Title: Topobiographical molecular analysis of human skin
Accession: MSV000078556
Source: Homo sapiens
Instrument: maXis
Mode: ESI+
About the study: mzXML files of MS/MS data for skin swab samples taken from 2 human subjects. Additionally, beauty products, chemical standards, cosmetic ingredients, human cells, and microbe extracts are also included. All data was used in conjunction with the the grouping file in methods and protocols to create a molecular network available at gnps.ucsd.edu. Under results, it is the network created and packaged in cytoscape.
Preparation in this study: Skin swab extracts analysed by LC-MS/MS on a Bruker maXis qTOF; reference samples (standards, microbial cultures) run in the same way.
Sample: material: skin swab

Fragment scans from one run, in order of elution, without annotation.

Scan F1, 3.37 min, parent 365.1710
95.0871 27
117.0678 22
125.0918 25
163.0750 23
175.1206 25
187.0768 25
191.1481 29
203.1458 23
211.1699 23
221.1080 24
223.1468 24
231.1265 23
241.0828 23
251.1254 100
256.1278 23
277.1413 32
291.1519 24
293.1375 34
297.0799 23
301.1079 24
331.2018 24
345.1171 23

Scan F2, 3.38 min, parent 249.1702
105.0347 63
113.9658 43
132.0579 37
133.0989 37
149.9916 35
151.0381 37
160.1241 35
161.1246 37
169.1056 37
175.0864 35
176.0876 40
177.0606 60
177.1737 38
183.0925 40
189.0975 40
191.1037 100
201.0759 37
219.0897 34
223.0964 40
228.1086 37
232.0858 34
247.1274 62

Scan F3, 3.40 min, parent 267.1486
109.0640 25
119.0879 31
135.0796 52
145.1034 23
151.0716 45
162.1027 24
165.0920 51
166.0960 50
178.0634 24
178.1015 45
179.1049 50
181.0863 36
190.0583 42
192.0775 33
195.1022 25
208.0753 32
231.0993 25
244.1644 24
247.0874 24
248.1199 56
265.0941 27
265.1429 100

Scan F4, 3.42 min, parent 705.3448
93.9447 6
137.0582 12
138.0270 7
140.0448 13
153.0495 8
155.0667 6
163.0813 6
181.0492 100
182.0534 20
183.0579 9
199.0604 7
219.1023 8
295.1388 12
325.0963 5
327.1596 13
343.1022 38
344.1075 14
345.2241 6
351.1838 6
365.1343 19
365.1962 6
573.3823 6

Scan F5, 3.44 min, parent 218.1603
101.0580 6
111.0440 19
129.0552 20
130.0582 4
137.0963 4
147.0645 5
183.0994 10
201.1114 100
202.1144 17

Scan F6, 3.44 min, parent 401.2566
101.0580 11
107.0514 18
111.0443 15
123.0428 7
149.0981 7
153.0189 7
153.0927 7
181.0961 7
183.1031 12
190.0611 8
200.9667 7
201.1112 100
202.1151 13
223.0949 20
227.0966 7
249.1122 11
263.1552 7
283.1371 7
304.0844 10
383.1354 16
399.1648 8
399.1971 10

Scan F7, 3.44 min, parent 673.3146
97.0270 5
151.0390 6
169.0507 5
181.0495 100
182.0532 6
199.0617 10
199.1125 6
200.0628 6
267.0855 5
291.0958 5
311.1310 4
313.0927 10
325.0931 6
331.1513 11
332.1557 8
333.1642 5
343.1020 22
344.1052 7
365.1423 4
531.5712 4
655.2397 4
673.3166 5

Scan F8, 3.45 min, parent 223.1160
95.0871 75
99.0093 69
107.0473 69
107.0802 75
109.0313 69
115.0521 81
130.0751 72
139.0742 72
140.0607 72
147.0475 69
151.1217 100
153.0679 81
161.0665 87
161.1270 69
163.1499 87
178.0724 84
179.1109 78
201.0992 69
205.1206 75
207.0983 69
207.1412 75
221.1524 69

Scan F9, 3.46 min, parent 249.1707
93.0680 59
96.0902 72
105.0693 66
125.0162 88
133.0261 81
134.1084 72
135.0773 59
139.0015 75
154.0907 81
162.0622 72
169.0642 75
175.0653 72
183.0574 88
191.1042 62
193.0137 69
195.0688 66
201.0457 66
201.0795 72
224.1072 75
232.1281 62
239.1203 78
247.1324 100

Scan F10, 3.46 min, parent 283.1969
107.0482 100
107.0844 12
109.0666 10
125.0963 10
127.0811 10
133.0630 49
145.0657 12
145.1034 10
147.0781 26
159.0866 10
180.1368 10
187.1116 50
188.1152 20
219.1345 10
223.0931 21
231.0630 10
241.1940 10
251.1672 10
265.1451 40
267.0514 12
277.0982 17
281.1636 18

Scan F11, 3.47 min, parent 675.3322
125.0585 8
126.0633 8
133.0651 7
137.0601 11
151.0395 100
152.0433 16
169.0469 18
181.0517 13
277.0718 9
313.0894 56
314.0941 16
315.0964 9
327.1596 13
328.1656 10
335.1759 9
337.0990 16
345.1718 13
351.2109 8
364.0834 7
365.1342 19
448.1457 7
461.6502 7

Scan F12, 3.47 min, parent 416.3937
105.0326 100
133.0995 63
143.1047 71
155.1093 66
166.1298 66
181.0503 63
183.1381 82
184.0460 63
185.1347 61
188.1498 61
193.0773 68
208.0495 66
214.0895 63
218.1466 68
227.1296 66
235.1139 79
272.2050 68
296.0971 76
302.1321 66
335.8497 74
358.1702 76
407.1408 63

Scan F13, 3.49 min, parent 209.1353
93.0687 8
99.0445 15
105.0338 45
105.0694 10
127.0767 8
131.0476 14
133.0968 12
135.0760 11
137.0938 10
149.0590 100
150.0627 24
153.0239 8
153.0534 14
153.0914 14
154.0636 8
165.1260 13
171.1206 9
180.0958 8
187.1150 8
191.1061 16
191.1419 13
199.0968 9

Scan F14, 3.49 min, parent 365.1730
97.1045 27
102.0646 24
121.0685 26
137.0580 26
149.1308 28
153.0485 30
159.0792 26
165.0680 30
167.0702 40
185.1185 27
193.1271 27
203.0694 26
249.1075 27
255.1035 27
266.9817 29
275.1978 26
290.1130 27
293.0634 33
297.9305 27
346.2226 29
353.2130 27
363.1780 100

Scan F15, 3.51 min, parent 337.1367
105.0347 21
115.0521 20
150.0646 22
171.0321 21
201.0823 22
209.1177 27
216.0315 25
230.1029 20
231.1204 21
239.0557 21
243.1185 20
246.1392 22
248.1387 24
249.0729 22
263.1004 22
270.0962 23
293.0819 35
309.0978 21
321.2062 21
323.1065 25
328.1187 22
335.1833 100

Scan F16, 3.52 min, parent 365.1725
106.0662 53
106.9280 51
117.0635 67
127.0721 51
143.9942 53
149.0555 53
165.0960 56
167.0733 87
193.1187 76
201.1302 56
211.0746 58
217.1434 64
225.1027 56
235.1582 56
249.1429 78
263.1391 58
307.1479 69
328.2196 53
331.2063 64
346.2424 56
363.1782 96
363.2172 100

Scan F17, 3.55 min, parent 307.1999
99.0419 11
104.0608 9
105.0698 10
107.0481 84
108.0560 13
128.0632 13
129.0710 9
131.0492 100
132.0536 22
133.0644 40
135.0818 13
147.0793 31
158.0725 10
159.0800 17
173.0949 9
174.0966 15
187.1131 35
189.1276 22
201.1294 12
213.1258 32
273.1854 8
289.1741 9

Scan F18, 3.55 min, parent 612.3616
97.0260 8
107.0488 27
108.0576 8
115.0381 14
133.0489 27
180.0887 10
187.1229 8
189.1263 8
201.0102 7
259.0807 14
283.1685 100
284.1709 25
295.1003 10
302.1771 7
307.1699 58
343.1866 15
349.1793 9
357.1309 8
361.1800 13
373.1776 10
379.1868 10
610.2358 8

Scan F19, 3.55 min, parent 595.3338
107.0487 56
115.0391 14
131.0475 28
133.0500 13
133.0671 13
145.0646 13
149.0566 12
173.0567 18
187.1105 19
189.1273 12
283.1665 56
295.1035 19
307.1686 100
308.1736 37
319.1713 12
325.1773 13
331.1704 11
349.1791 59
350.1800 12
361.1783 28
373.1778 34
379.1909 17

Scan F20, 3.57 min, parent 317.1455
86.9976 7
98.9741 15
105.0329 32
111.0419 10
121.1044 11
149.0595 100
150.0621 19
183.0977 8
189.1110 6
208.0752 7
213.1189 7
239.0987 7
278.0986 6
281.1752 7
288.0877 6
296.0491 7
297.1380 6
299.1850 12
300.1618 7
302.1579 7
308.1057 6
315.1804 16

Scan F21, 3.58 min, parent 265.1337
115.0536 26
116.0569 12
117.0695 11
128.0619 13
145.0651 14
147.0455 12
155.0584 14
156.0575 10
173.0601 98
174.0630 11
190.0633 47
191.0642 16
203.0695 34
205.0855 100
206.0888 19
217.0844 62
223.0942 12
235.0973 18
247.0922 10
248.1354 9
249.1469 11
265.1374 17

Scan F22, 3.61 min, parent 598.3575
117.0742 10
125.0014 26
131.0794 10
141.0957 19
151.0771 9
167.0750 17
183.0951 9
184.0734 100
185.0767 16
213.1218 10
237.1443 10
320.1896 10
337.1993 16
349.1700 12
353.0987 11
363.1735 11
416.1488 12
431.1762 14
563.3333 11
579.3398 12
579.3860 10
595.3480 19

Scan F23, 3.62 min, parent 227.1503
93.0693 8
95.0504 14
95.0867 14
105.0330 11
105.0702 9
107.0490 9
107.0851 9
119.0872 8
123.0798 9
125.0608 15
133.1000 14
135.1156 21
145.1006 11
149.0579 25
151.1066 9
163.1118 100
164.1149 19
181.1216 39
182.1273 15
209.1177 61
209.1507 19
210.1153 14

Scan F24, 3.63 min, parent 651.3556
107.0878 10
147.0776 8
184.0740 14
201.0543 9
254.1477 9
277.1558 10
291.1231 9
302.1807 9
335.1798 13
336.1784 11
337.1050 100
337.1381 46
337.1862 18
338.1071 43
338.1429 28
339.1520 13
366.1353 8
380.2468 9
437.1839 9
605.6772 9
622.7117 10
649.2938 13

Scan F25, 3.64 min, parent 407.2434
95.0863 62
121.0729 55
135.0750 59
156.0791 64
156.1139 57
157.1006 67
168.1091 59
179.1057 67
181.1284 57
197.0205 55
210.9563 59
265.1396 57
325.1078 64
325.6565 57
334.1068 57
350.1964 57
351.0266 59
370.2749 57
371.1669 98
373.1818 67
405.1778 100
405.2133 98

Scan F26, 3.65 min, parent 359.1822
97.0222 8
105.0333 29
108.0547 8
122.0396 8
125.0919 9
137.0580 8
159.0742 8
163.0753 100
181.0556 8
189.1550 9
204.0397 8
209.1541 8
217.0762 9
228.0927 9
263.0780 9
279.1676 8
311.1780 9
313.0995 8
325.1987 21
327.1268 10
329.1266 12
357.0925 8

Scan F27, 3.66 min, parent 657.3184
107.0484 14
131.0488 6
131.0834 5
140.0501 8
149.0603 6
173.0560 5
181.0491 100
182.0520 8
199.0614 13
215.1040 5
241.0737 5
283.0850 4
297.1459 7
301.0892 4
321.1477 6
339.1538 8
343.1040 28
344.1052 10
405.1723 4
447.2352 4
506.5944 4
654.2881 4

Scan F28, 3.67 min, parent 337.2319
95.0483 44
128.0647 28
137.0603 28
153.0941 36
160.9908 36
163.1017 28
165.0500 37
177.0836 28
190.0830 51
209.1119 29
234.1044 36
256.2534 32
274.0879 37
277.1411 36
285.1491 29
304.1920 31
305.0977 29
318.0974 28
318.2069 37
320.2038 40
321.1706 46
335.1781 100

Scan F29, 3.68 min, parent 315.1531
105.0323 44
106.0339 6
107.0515 6
121.0400 7
133.0604 10
136.1215 5
149.0602 100
150.0646 21
172.1181 6
191.1096 6
191.1839 7
199.0770 6
209.1144 8
211.0601 6
217.1141 6
230.1240 5
263.1614 8
271.1670 6
272.1689 5
273.1407 6
282.1854 10
302.1148 8

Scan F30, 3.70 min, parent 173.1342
77.9052 4
88.9802 5
93.0717 7
95.0855 35
96.0877 5
107.0521 9
109.1005 31
110.1037 5
111.0419 5
113.0584 17
117.0710 6
119.0847 16
127.1097 9
135.0772 7
136.9928 5
137.0942 29
141.0885 4
145.0315 5
155.1066 100
156.1092 17
161.0589 4
171.1004 9
